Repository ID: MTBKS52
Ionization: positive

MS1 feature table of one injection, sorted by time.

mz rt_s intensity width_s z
112.968 732 9.0e0 7 -
143.968 733 2.7e1 5 -
544.309 733 7.1e0 2 -
597.255 733 1.3e1 4 -
130.976 733 1.2e1 13 -
102.014 733 6.1e0 4 -
113.020 734 2.8e1 10 -
128.955 734 1.6e1 5 -
361.228 735 3.3e1 5 -
141.962 735 4.1e1 7 -
117.965 735 1.2e1 3 -
140.962 735 1.1e1 4 -
115.973 736 2.3e1 6 -
101.074 736 1.2e1 6 -
138.975 736 1.0e1 14 -
100.015 737 1.2e1 13 -
143.964 738 3.2e1 3 -
110.023 739 3.3e1 31 -
154.969 739 1.4e1 5 -
137.967 739 9.8e0 5 -
100.021 739 1.2e1 6 -
130.013 740 1.6e1 4 -
101.077 740 1.9e1 4 -
184.984 741 3.9e1 25 -
223.982 741 1.3e1 7 -
165.996 741 9.1e0 7 -
335.249 742 2.7e1 5 -
158.003 742 2.1e1 9 -
102.025 743 7.2e0 4 -
139.992 743 4.8e1 32 -
113.970 743 3.7e1 33 -
128.957 743 1.7e1 9 -
143.963 744 3.2e1 7 -
165.988 744 1.4e1 4 -
114.018 745 7.0e0 4 -
112.520 745 2.2e1 9 -
128.953 745 1.5e1 3 -
145.961 745 1.2e1 4 -
130.015 746 1.4e1 4 -
138.986 746 1.4e1 5 -
101.078 746 1.2e1 6 -
158.964 747 4.3e1 4 -
111.982 747 1.1e1 4 -
337.255 747 8.1e0 6 -
158.008 749 2.3e1 4 -
130.009 749 1.3e1 6 -
241.871 749 1.6e1 4 -
144.982 749 1.1e1 6 -
433.206 750 1.3e1 4 -
140.963 750 1.0e1 3 -
158.962 751 3.7e1 4 -
140.999 751 3.2e1 12 -
186.971 751 2.8e1 3 -
130.972 751 1.4e1 10 -
301.135 752 3.1e1 7 -
102.029 752 8.1e0 4 -
110.025 753 2.5e1 7 -
241.885 753 1.4e1 5 -
138.978 753 8.1e0 4 -
117.969 753 1.4e1 5 -
158.967 754 3.6e1 5 -
100.020 754 1.0e1 5 -
130.013 754 1.4e1 7 -
149.029 756 3.0e1 6 -
165.989 756 1.5e1 5 -
111.979 756 7.1e0 6 -
158.004 756 2.6e1 15 -
301.131 757 2.7e1 4 -
335.232 758 7.1e0 6 -
113.022 758 2.0e1 6 -
128.954 758 1.8e1 8 -
154.971 758 1.4e1 5 -
100.016 758 1.1e1 4 -
340.342 759 1.5e1 5 -
130.974 759 1.1e1 7 -
143.962 760 3.7e1 3 -
243.883 760 1.6e1 22 -
102.512 760 7.1e0 9 -
113.019 761 3.0e1 9 -
139.992 762 5.8e1 12 -
115.966 762 2.3e1 9 -
100.964 762 9.1e0 5 -
114.021 762 7.1e0 6 -
111.525 762 4.5e1 53 -
165.986 762 1.4e1 4 -
245.876 762 1.2e1 4 -
137.970 762 1.2e1 5 -
335.250 764 9.1e0 6 -
241.881 765 2.3e1 7 -
101.074 765 1.3e1 4 -
142.999 765 1.3e1 7 -
156.993 765 1.1e1 4 -
117.968 767 1.6e1 5 -
100.017 767 1.2e1 8 -
110.526 767 7.1e0 3 -
141.984 767 3.7e1 3 -
130.015 768 9.3e0 9 -
138.986 768 6.9e0 5 -
144.985 768 1.1e1 2 -
125.969 768 8.1e0 4 -
